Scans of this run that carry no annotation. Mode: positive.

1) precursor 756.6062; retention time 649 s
123.0346 : 2, 164.9145 : 4, 216.9184 : 13,
218.9154 : 4, 226.9496 : 17, 284.8109 : 4,
620.3979 : 13, 621.3942 : 7, 686.5970 : 4,
688.6191 : 100, 689.6270 : 48, 690.6304 : 10,
691.6225 : 3, 692.6262 : 3

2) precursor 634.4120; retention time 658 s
90.9666 : 5, 158.9585 : 14, 164.9183 : 5,
226.9489 : 11, 264.2601 : 2, 396.2154 : 25,
397.2209 : 9, 398.2188 : 2, 422.1933 : 2,
631.4744 : 3, 631.5291 : 3, 632.4055 : 6,
634.4091 : 100

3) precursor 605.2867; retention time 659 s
142.9327 : 21, 164.9158 : 100, 166.9147 : 3,
200.9498 : 7, 603.4060 : 4

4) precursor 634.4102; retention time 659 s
90.9687 : 6, 158.9595 : 19, 164.9147 : 5,
226.9481 : 22, 264.2659 : 4, 325.2174 : 2,
326.2108 : 2, 329.2473 : 2, 396.2162 : 17,
397.2168 : 5, 422.1996 : 2, 631.4661 : 4,
632.3980 : 4, 634.4096 : 100

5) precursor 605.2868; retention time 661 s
90.9683 : 2, 142.9324 : 24, 158.9551 : 2,
160.9438 : 2, 164.9156 : 100, 166.9130 : 5,
200.9467 : 5, 603.4005 : 5

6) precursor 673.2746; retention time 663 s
142.9338 : 33, 164.9151 : 100, 166.9123 : 12,
200.9482 : 12, 226.9494 : 9, 232.9053 : 47,
537.2974 : 5

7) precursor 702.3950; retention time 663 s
90.9671 : 5, 123.0370 : 3, 142.9328 : 12,
158.9588 : 16, 164.9153 : 5, 200.9473 : 3,
216.9191 : 4, 226.9483 : 60, 362.9294 : 6,
396.2139 : 7, 632.4004 : 7, 634.4078 : 100,
635.4111 : 37, 636.4165 : 13, 645.3665 : 4,
699.4887 : 3

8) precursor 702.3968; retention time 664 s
90.9682 : 5, 142.9321 : 11, 158.9606 : 14,
164.9141 : 4, 197.0743 : 4, 226.9488 : 48,
227.9520 : 4, 264.8435 : 5, 294.9384 : 7,
362.9227 : 4, 396.2169 : 6, 430.9131 : 3,
634.4085 : 100, 635.4120 : 42, 636.4129 : 7,
646.3579 : 3, 699.5804 : 3

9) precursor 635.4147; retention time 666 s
90.9677 : 5, 123.0329 : 4, 158.9592 : 26,
164.9154 : 14, 200.9488 : 8, 226.9492 : 56,
264.2666 : 43, 265.2700 : 12, 268.2576 : 4,
282.2782 : 12, 283.2816 : 6, 396.2150 : 60,
397.2179 : 12, 422.1914 : 8, 616.6062 : 3,
632.3974 : 10, 633.4101 : 3, 635.4128 : 100

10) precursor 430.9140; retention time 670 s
90.9677 : 100, 158.9585 : 100, 159.9649 : 7,
160.0299 : 5, 226.9484 : 56, 361.1092 : 8

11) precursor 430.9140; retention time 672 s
80.9394 : 5, 90.9671 : 66, 91.9724 : 4,
158.9593 : 100, 162.0443 : 7, 184.8845 : 7,
226.9477 : 49, 429.2804 : 5, 429.3148 : 6

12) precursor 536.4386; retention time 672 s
95.0778 : 24, 105.0616 : 28, 119.0783 : 49,
121.0946 : 34, 131.0793 : 21, 133.0959 : 34,
142.9326 : 100, 143.0798 : 26, 145.0961 : 50,
147.1115 : 33, 157.0966 : 53, 159.1112 : 38,
169.0964 : 28, 171.1122 : 53, 173.1290 : 23,
175.1436 : 35, 177.1605 : 32, 183.1125 : 30,
185.1290 : 33, 187.1429 : 28, 197.1292 : 30,
201.1591 : 21, 203.1759 : 23, 209.1282 : 22,
211.1451 : 38, 267.2080 : 33, 444.3768 : 72,
445.3807 : 22

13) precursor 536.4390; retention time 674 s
105.0616 : 23, 109.0939 : 21, 119.0786 : 51,
121.0940 : 47, 123.1103 : 23, 133.0954 : 57,
142.9322 : 100, 143.0798 : 31, 145.0947 : 43,
147.1117 : 36, 157.0959 : 43, 159.1114 : 50,
161.1277 : 37, 171.1123 : 47, 173.1274 : 33,
175.1434 : 32, 177.1602 : 36, 183.1135 : 24,
185.1289 : 46, 187.1439 : 28, 189.1597 : 23,
197.1293 : 30, 199.1440 : 22, 201.1601 : 22,
239.1771 : 22, 241.1915 : 23, 267.2098 : 26,
444.3754 : 69

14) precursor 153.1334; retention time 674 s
96.0731 : 12, 98.0742 : 4, 111.0835 : 7,
125.0998 : 11, 137.1021 : 2, 153.1336 : 100

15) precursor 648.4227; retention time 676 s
142.9339 : 9, 158.9616 : 3, 164.9159 : 28,
166.9111 : 5, 200.9532 : 3, 226.9477 : 12,
232.9028 : 4, 347.0945 : 4, 410.2314 : 19,
411.2336 : 6, 646.4089 : 12, 648.4261 : 100

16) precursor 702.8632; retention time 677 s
90.9672 : 9, 142.9344 : 4, 158.9582 : 23,
200.9493 : 4, 226.9484 : 100, 227.9527 : 6,
294.9383 : 9, 362.9247 : 19, 396.2116 : 6,
430.9086 : 3, 634.4086 : 92, 635.4106 : 27,
636.4089 : 12, 700.6169 : 3

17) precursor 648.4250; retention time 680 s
90.9678 : 3, 142.9332 : 7, 158.9607 : 5,
164.9165 : 38, 166.9131 : 3, 200.9491 : 3,
218.9184 : 5, 226.9480 : 9, 232.9062 : 7,
347.0875 : 2, 410.2316 : 20, 411.2304 : 5,
646.4111 : 10, 648.4235 : 100

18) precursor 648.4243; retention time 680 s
90.9680 : 6, 142.9341 : 5, 158.9611 : 5,
164.9168 : 30, 165.9129 : 2, 175.0282 : 4,
176.0637 : 2, 200.9501 : 2, 216.9214 : 3,
226.9470 : 7, 232.9061 : 6, 311.0085 : 2,
347.1017 : 4, 396.2217 : 3, 408.2146 : 2,
410.2300 : 15, 411.2484 : 3, 436.2099 : 2,
646.4081 : 11, 648.4244 : 100

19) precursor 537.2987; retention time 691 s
142.9328 : 100, 143.9321 : 7, 158.9615 : 6,
200.9484 : 40, 251.0478 : 5, 282.2805 : 8,
282.3104 : 7, 299.3059 : 8, 535.2684 : 14

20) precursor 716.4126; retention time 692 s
158.9588 : 8, 164.9169 : 8, 226.9504 : 25,
232.9056 : 10, 243.9390 : 7, 312.0401 : 3,
376.9318 : 3, 410.2279 : 7, 458.1874 : 3,
646.4183 : 4, 648.4233 : 100, 649.4250 : 34,
650.4305 : 8, 651.4146 : 4, 670.3975 : 3,
713.3555 : 6

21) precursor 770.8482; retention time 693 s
90.9684 : 4, 158.9594 : 15, 164.9158 : 3,
200.9501 : 3, 226.9489 : 100, 227.9551 : 4,
294.9351 : 6, 362.9258 : 19, 363.9306 : 3,
430.9124 : 11, 431.9185 : 2, 634.4081 : 14,
635.4149 : 4, 636.4113 : 3, 704.6091 : 3,
705.6273 : 3

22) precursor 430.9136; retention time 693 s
90.9676 : 93, 158.9590 : 100, 159.9620 : 2,
162.0448 : 3, 226.9481 : 42, 361.1101 : 2

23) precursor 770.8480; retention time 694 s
90.9679 : 3, 158.9594 : 15, 164.9160 : 5,
226.9488 : 100, 227.9513 : 3, 228.9547 : 2,
294.9377 : 6, 362.9261 : 21, 430.9146 : 13,
634.4092 : 15, 635.4144 : 4, 704.6085 : 3,
705.6166 : 3, 706.6417 : 3

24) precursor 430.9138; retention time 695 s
90.9676 : 79, 158.9588 : 100, 159.9644 : 3,
162.0461 : 4, 226.9488 : 41, 227.9506 : 3,
361.1118 : 3

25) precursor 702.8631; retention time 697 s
90.9669 : 5, 158.9582 : 20, 226.9485 : 100,
227.9525 : 4, 294.9381 : 6, 362.9231 : 15,
396.2155 : 3, 430.9153 : 6, 634.4062 : 26,
635.4096 : 9, 636.4147 : 3

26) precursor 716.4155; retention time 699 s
90.9672 : 4, 158.9581 : 8, 164.9169 : 5,
175.0292 : 4, 176.0625 : 4, 200.9506 : 5,
216.9194 : 3, 226.9475 : 16, 232.9028 : 5,
240.9658 : 3, 243.9401 : 3, 312.0339 : 4,
347.0930 : 3, 410.2336 : 2, 411.2370 : 3,
646.4083 : 5, 648.4227 : 100, 649.4259 : 41,
650.4232 : 12, 650.5710 : 5, 651.4139 : 4,
651.5704 : 3, 716.4088 : 3

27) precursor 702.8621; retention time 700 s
90.9675 : 5, 158.9586 : 27, 226.9485 : 100,
227.9519 : 3, 294.9366 : 5, 362.9253 : 15,
430.9126 : 7, 634.4083 : 24, 635.4109 : 6,
636.4144 : 2

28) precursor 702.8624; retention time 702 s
90.9678 : 8, 142.9302 : 2, 158.9591 : 30,
226.9486 : 100, 227.9524 : 6, 294.9357 : 4,
362.9252 : 11, 430.9122 : 3, 634.4112 : 24,
635.4128 : 7, 636.4167 : 2

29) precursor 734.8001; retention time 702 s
90.9664 : 8, 158.9587 : 22, 164.9169 : 2,
200.9489 : 2, 226.9486 : 100, 227.9534 : 5,
294.9401 : 7, 362.9246 : 13, 430.9119 : 5,
673.4984 : 3, 691.5046 : 3

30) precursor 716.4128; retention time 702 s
90.9681 : 3, 142.9319 : 3, 158.9598 : 8,
164.9167 : 11, 175.0317 : 3, 226.9495 : 20,
232.9036 : 8, 362.9279 : 5, 410.2318 : 6,
646.3929 : 4, 648.4251 : 100, 649.4305 : 35,
650.4308 : 12, 670.4188 : 3, 716.4109 : 3

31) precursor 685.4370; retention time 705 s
90.9688 : 5, 158.9609 : 13, 226.9497 : 37,
252.2703 : 6, 264.2698 : 27, 265.2528 : 11,
282.2769 : 41, 283.2808 : 15, 300.2865 : 18,
343.2172 : 10, 618.4094 : 10, 620.3881 : 26,
648.4241 : 7, 648.6288 : 15, 649.6320 : 8,
664.6438 : 7, 666.6346 : 26, 667.6380 : 25,
668.6349 : 6, 683.6185 : 6, 685.4355 : 100

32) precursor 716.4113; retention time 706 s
158.9608 : 10, 164.9161 : 8, 175.0292 : 3,
176.0607 : 5, 226.9498 : 24, 232.9046 : 12,
311.0035 : 3, 347.0943 : 5, 362.9332 : 3,
410.2385 : 4, 411.2356 : 3, 458.1982 : 5,
646.4196 : 3, 648.4236 : 100, 649.4283 : 39,
650.4282 : 14, 651.4217 : 3

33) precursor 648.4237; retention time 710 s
142.9312 : 3, 158.9577 : 4, 164.9146 : 14,
175.0277 : 2, 176.0602 : 4, 226.9490 : 4,
232.9022 : 4, 311.0077 : 3, 347.0892 : 3,
396.2129 : 4, 408.2119 : 2, 410.2316 : 22,
411.2361 : 5, 436.2160 : 2, 646.4052 : 4,
648.4242 : 100

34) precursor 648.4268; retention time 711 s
90.9672 : 2, 142.9335 : 7, 158.9599 : 5,
164.9160 : 12, 226.9489 : 7, 232.9063 : 3,
264.2665 : 2, 311.0053 : 2, 347.0902 : 2,
396.2134 : 3, 408.2119 : 3, 410.2314 : 21,
411.2309 : 5, 436.2137 : 3, 437.2162 : 2,
646.4060 : 5, 648.4261 : 100

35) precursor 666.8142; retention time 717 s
90.9669 : 14, 158.9585 : 55, 164.9166 : 2,
200.9480 : 4, 226.9483 : 100, 227.9515 : 4,
294.9338 : 6, 362.9224 : 9, 430.9144 : 3,
663.4411 : 3

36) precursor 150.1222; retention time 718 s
96.0717 : 62, 107.0634 : 99, 111.0843 : 52,
122.0900 : 100, 123.0858 : 34, 150.1203 : 58

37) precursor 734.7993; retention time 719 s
90.9669 : 5, 158.9582 : 34, 226.9483 : 100,
228.9520 : 3, 294.9374 : 4, 362.9260 : 19,
430.9182 : 4, 670.6074 : 11, 671.6275 : 5,
673.5129 : 2, 691.5056 : 4

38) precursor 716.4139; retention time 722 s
90.9677 : 4, 158.9613 : 17, 164.9155 : 6,
175.0338 : 4, 226.9500 : 41, 232.9052 : 8,
242.9197 : 4, 243.9414 : 6, 312.0386 : 8,
347.0955 : 6, 410.2263 : 8, 648.4260 : 100,
649.4262 : 40, 650.4265 : 16, 651.4299 : 8,
716.4037 : 4

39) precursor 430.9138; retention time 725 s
90.9677 : 94, 91.9717 : 3, 158.9592 : 100,
159.9626 : 3, 162.0465 : 3, 226.9491 : 45,
361.1083 : 4, 429.3211 : 3

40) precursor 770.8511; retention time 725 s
90.9672 : 3, 158.9592 : 19, 226.9490 : 100,
227.9517 : 4, 294.9364 : 7, 362.9269 : 24,
363.9284 : 2, 430.9111 : 10, 498.8969 : 3,
634.4105 : 8, 706.6346 : 2

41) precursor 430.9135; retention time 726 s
90.9674 : 72, 158.9589 : 100, 159.9622 : 2,
226.9487 : 36, 361.1093 : 4

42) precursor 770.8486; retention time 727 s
90.9677 : 3, 158.9591 : 14, 226.9485 : 100,
227.9509 : 4, 294.9353 : 5, 362.9245 : 19,
430.9141 : 12, 634.4117 : 7, 635.4156 : 2,
706.6295 : 2

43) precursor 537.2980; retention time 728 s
142.9335 : 41, 200.9493 : 26, 251.0481 : 11,
281.2929 : 33, 282.2780 : 100, 283.2803 : 18,
299.3046 : 26, 535.2791 : 6

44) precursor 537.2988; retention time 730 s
142.9328 : 50, 158.9597 : 12, 200.9498 : 29,
256.2696 : 5, 281.2917 : 18, 282.2772 : 100,
283.2789 : 19, 299.3051 : 19, 336.9308 : 7,
535.2710 : 6

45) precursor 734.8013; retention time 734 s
90.9687 : 6, 158.9589 : 25, 226.9484 : 100,
227.9547 : 3, 294.9378 : 5, 362.9246 : 16,
363.9275 : 2, 430.9116 : 4, 670.6110 : 7,
673.5153 : 2, 691.5063 : 3

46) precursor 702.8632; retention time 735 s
90.9678 : 5, 158.9588 : 23, 226.9483 : 100,
227.9521 : 4, 294.9388 : 5, 362.9250 : 18,
363.9307 : 2, 430.9129 : 5, 634.4084 : 15,
635.4086 : 5

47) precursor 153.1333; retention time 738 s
96.0729 : 11, 98.0754 : 9, 99.0788 : 3,
111.0837 : 8, 125.1003 : 16, 137.1023 : 3,
153.1333 : 100

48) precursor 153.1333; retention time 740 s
96.0717 : 7, 98.0754 : 4, 111.0847 : 5,
125.1013 : 13, 153.1335 : 100

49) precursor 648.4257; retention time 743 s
142.9330 : 2, 158.9592 : 3, 164.9158 : 6,
226.9496 : 4, 252.2672 : 2, 264.2691 : 11,
265.2692 : 3, 282.2783 : 3, 347.0933 : 6,
396.2145 : 3, 408.2181 : 2, 410.2334 : 22,
411.2339 : 5, 412.2288 : 1, 645.6020 : 1,
646.4135 : 6, 648.4252 : 100

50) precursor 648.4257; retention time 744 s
90.9664 : 2, 142.9324 : 1, 158.9600 : 5,
164.9154 : 5, 200.9488 : 1, 216.9175 : 2,
252.2695 : 1, 264.2664 : 8, 265.2727 : 1,
282.2742 : 1, 347.0961 : 6, 396.2141 : 3,
408.2112 : 1, 410.2306 : 21, 411.2347 : 6,
412.2312 : 1, 436.2070 : 1, 606.4103 : 1,
646.4127 : 5, 648.4248 : 100

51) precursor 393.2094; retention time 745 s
90.9682 : 12, 158.9593 : 16, 226.9468 : 5,
391.1945 : 8, 393.2087 : 100

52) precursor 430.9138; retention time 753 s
90.9677 : 72, 158.9589 : 100, 159.9624 : 4,
226.9488 : 46

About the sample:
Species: Kyphosus hawaiiensis
Instrument: maXis
Preparation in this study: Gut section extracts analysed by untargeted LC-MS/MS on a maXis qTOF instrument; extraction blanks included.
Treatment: wild diet
Material: hindgut
Setting: wild-caught
Study: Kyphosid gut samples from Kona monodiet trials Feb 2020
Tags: fish, seaweed, digestion, metabolomics
